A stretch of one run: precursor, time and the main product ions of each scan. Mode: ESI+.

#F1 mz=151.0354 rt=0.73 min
87.993; 18 / 101.025; 24 / 106.004; 31 / 107.960; 11 / 110.009; 27 / 111.010; 108 / 128.020; 210 / 129.020; 999 / 146.030; 45 / 147.031; 234

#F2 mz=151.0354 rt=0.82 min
86.069; 41 / 105.079; 47 / 110.009; 123 / 128.020; 999 / 146.030; 225

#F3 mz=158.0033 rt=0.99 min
88.898; 21 / 106.992; 414 / 116.964; 15 / 125.003; 999 / 125.892; 16 / 134.987; 28 / 145.169; 15 / 148.180; 15 / 152.998; 46 / 158.004; 46

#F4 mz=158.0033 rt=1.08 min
71.884; 39 / 106.992; 335 / 125.003; 999 / 139.982; 35 / 152.998; 79 / 158.004; 55

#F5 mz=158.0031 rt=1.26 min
76.872; 23 / 97.008; 27 / 102.091; 23 / 102.103; 23 / 106.992; 357 / 125.003; 999 / 148.167; 22 / 151.000; 21 / 152.999; 66 / 158.004; 34

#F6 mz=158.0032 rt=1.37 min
83.997; 18 / 97.007; 33 / 102.091; 40 / 106.992; 440 / 125.003; 999 / 134.986; 33 / 137.105; 20 / 140.069; 19 / 152.998; 73 / 158.004; 58

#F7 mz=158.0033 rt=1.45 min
106.992; 399 / 125.003; 999 / 138.954; 23 / 141.175; 24 / 152.997; 34 / 158.002; 44

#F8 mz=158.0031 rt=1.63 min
88.902; 24 / 98.925; 25 / 106.992; 335 / 125.003; 999 / 142.095; 36 / 152.998; 65 / 158.003; 30

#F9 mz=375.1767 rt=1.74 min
180.081; 31 / 206.160; 32 / 229.147; 40 / 244.106; 52 / 313.076; 34 / 316.129; 60 / 331.151; 172 / 357.169; 36 / 360.153; 115 / 375.177; 999

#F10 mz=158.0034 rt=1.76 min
50.913; 22 / 58.077; 22 / 70.906; 23 / 74.894; 21 / 97.007; 29 / 106.992; 422 / 125.003; 999 / 139.945; 22 / 152.997; 66

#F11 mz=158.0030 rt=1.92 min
62.966; 32 / 65.997; 31 / 76.054; 28 / 84.941; 29 / 97.909; 29 / 106.992; 365 / 125.003; 999 / 152.997; 35 / 158.004; 70

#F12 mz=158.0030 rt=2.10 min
106.992; 360 / 107.936; 49 / 125.003; 999 / 142.038; 52 / 155.025; 48

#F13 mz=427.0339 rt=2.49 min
194.020; 60 / 231.919; 63 / 241.119; 62 / 269.114; 778 / 271.130; 406 / 285.111; 87 / 299.127; 104 / 346.344; 59 / 404.033; 75 / 427.038; 999

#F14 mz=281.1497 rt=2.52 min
56.964; 58 / 113.022; 56 / 122.864; 53 / 136.077; 110 / 143.886; 63 / 167.091; 64 / 253.063; 56 / 263.142; 157 / 275.033; 54 / 281.150; 999

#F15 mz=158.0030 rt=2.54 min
63.907; 55 / 70.933; 55 / 77.993; 67 / 83.992; 54 / 105.896; 54 / 106.992; 295 / 110.958; 55 / 119.899; 59 / 125.003; 999 / 135.015; 54

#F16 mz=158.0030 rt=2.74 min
52.037; 26 / 63.094; 31 / 90.114; 33 / 97.008; 75 / 106.992; 330 / 125.003; 999 / 152.998; 62

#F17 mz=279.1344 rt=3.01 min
84.996; 51 / 97.100; 55 / 116.989; 53 / 126.869; 56 / 140.963; 55 / 164.895; 57 / 204.025; 58 / 233.130; 64 / 261.126; 127 / 279.137; 999

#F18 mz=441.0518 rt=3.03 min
226.071; 69 / 227.104; 71 / 253.120; 60 / 258.098; 73 / 283.130; 798 / 285.145; 460 / 299.125; 95 / 313.140; 157 / 314.150; 54 / 441.053; 999

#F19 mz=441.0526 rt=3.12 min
226.071; 96 / 227.103; 61 / 253.119; 69 / 258.097; 92 / 271.093; 81 / 283.130; 711 / 285.145; 505 / 299.124; 71 / 313.141; 165 / 441.053; 999

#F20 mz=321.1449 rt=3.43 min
63.944; 40 / 97.909; 44 / 108.994; 40 / 111.991; 40 / 161.138; 44 / 211.787; 42 / 252.013; 66 / 263.950; 43 / 303.136; 125 / 321.147; 999

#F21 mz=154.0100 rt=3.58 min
62.889; 66 / 109.959; 63 / 110.953; 67 / 130.982; 999 / 140.034; 60

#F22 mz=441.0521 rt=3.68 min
223.109; 67 / 226.071; 84 / 253.118; 92 / 271.094; 144 / 283.130; 831 / 285.145; 521 / 299.127; 103 / 313.140; 173 / 426.033; 82 / 441.053; 999

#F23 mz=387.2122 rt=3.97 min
60.985; 29 / 89.880; 33 / 158.082; 29 / 242.220; 39 / 248.213; 29 / 282.767; 36 / 285.146; 122 / 372.190; 152 / 374.832; 31 / 387.214; 999

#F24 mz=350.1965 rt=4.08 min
73.913; 81 / 75.987; 72 / 123.883; 68 / 124.110; 73 / 193.179; 69 / 196.098; 68 / 227.839; 70 / 297.008; 73 / 305.934; 70 / 350.199; 999

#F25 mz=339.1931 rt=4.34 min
83.996; 25 / 139.077; 28 / 210.161; 48 / 251.140; 113 / 261.750; 30 / 265.157; 42 / 300.835; 25 / 307.179; 50 / 324.169; 388 / 339.193; 999

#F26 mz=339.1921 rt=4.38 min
88.039; 365 / 120.107; 121 / 190.049; 124 / 190.876; 139 / 203.108; 233 / 223.054; 113 / 228.159; 145 / 280.156; 297 / 325.170; 999 / 333.117; 122

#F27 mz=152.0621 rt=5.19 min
57.056; 53 / 58.993; 51 / 93.011; 57 / 98.100; 56 / 107.960; 130 / 145.873; 59 / 152.062; 999

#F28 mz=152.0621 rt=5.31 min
69.960; 55 / 70.087; 52 / 77.010; 63 / 80.998; 66 / 107.960; 100 / 110.906; 53 / 147.015; 60 / 152.062; 999

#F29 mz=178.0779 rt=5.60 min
50.073; 101 / 67.019; 114 / 80.058; 102 / 82.101; 95 / 92.888; 108 / 101.905; 101 / 129.897; 99 / 152.830; 103 / 164.094; 121 / 178.076; 999

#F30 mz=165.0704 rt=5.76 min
108.932; 65 / 158.918; 70 / 165.071; 999

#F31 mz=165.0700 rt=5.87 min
66.980; 52 / 123.081; 92 / 141.184; 56 / 159.064; 58 / 165.071; 999

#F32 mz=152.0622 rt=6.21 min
59.030; 60 / 100.888; 55 / 117.065; 90 / 152.062; 999

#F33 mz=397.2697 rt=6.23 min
61.910; 40 / 71.967; 39 / 161.798; 41 / 181.008; 40 / 199.182; 39 / 275.088; 38 / 279.244; 238 / 297.255; 123 / 379.258; 155 / 397.271; 999

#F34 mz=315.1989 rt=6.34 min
81.069; 99 / 95.085; 121 / 97.101; 118 / 109.101; 158 / 131.016; 139 / 143.016; 226 / 156.129; 81 / 165.091; 126 / 189.164; 208 / 315.199; 999

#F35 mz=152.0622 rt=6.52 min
85.988; 74 / 91.924; 68 / 107.959; 144 / 113.080; 62 / 136.898; 57 / 141.054; 65 / 152.062; 999

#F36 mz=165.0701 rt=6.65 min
59.020; 70 / 67.950; 99 / 67.972; 64 / 104.925; 62 / 109.922; 75 / 115.887; 77 / 120.147; 67 / 137.096; 146 / 156.164; 85 / 165.070; 999

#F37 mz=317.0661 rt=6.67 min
302.043; 349 / 317.066; 999

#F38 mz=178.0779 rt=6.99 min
53.932; 101 / 94.103; 109 / 97.101; 333 / 125.096; 295 / 142.123; 115 / 163.997; 132 / 178.077; 999

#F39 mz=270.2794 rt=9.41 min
67.048; 30 / 99.928; 29 / 101.031; 30 / 112.846; 30 / 136.932; 33 / 148.942; 29 / 158.049; 93 / 196.084; 31 / 214.113; 151 / 270.280; 999

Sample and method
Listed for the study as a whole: Synechococcus, environmental samples
Mass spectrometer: LTQ Orbitrap Elite
Preparation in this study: Solid-phase extraction (PPL) of dissolved organic matter; LC-MS/MS on LTQ Orbitrap Elite in positive mode.
Method: LTQ Orbitrap Elite, positive mode, MS2
Material: algal extract
Dataset: DOM Interlab-LC-MS 2021 Lab 04
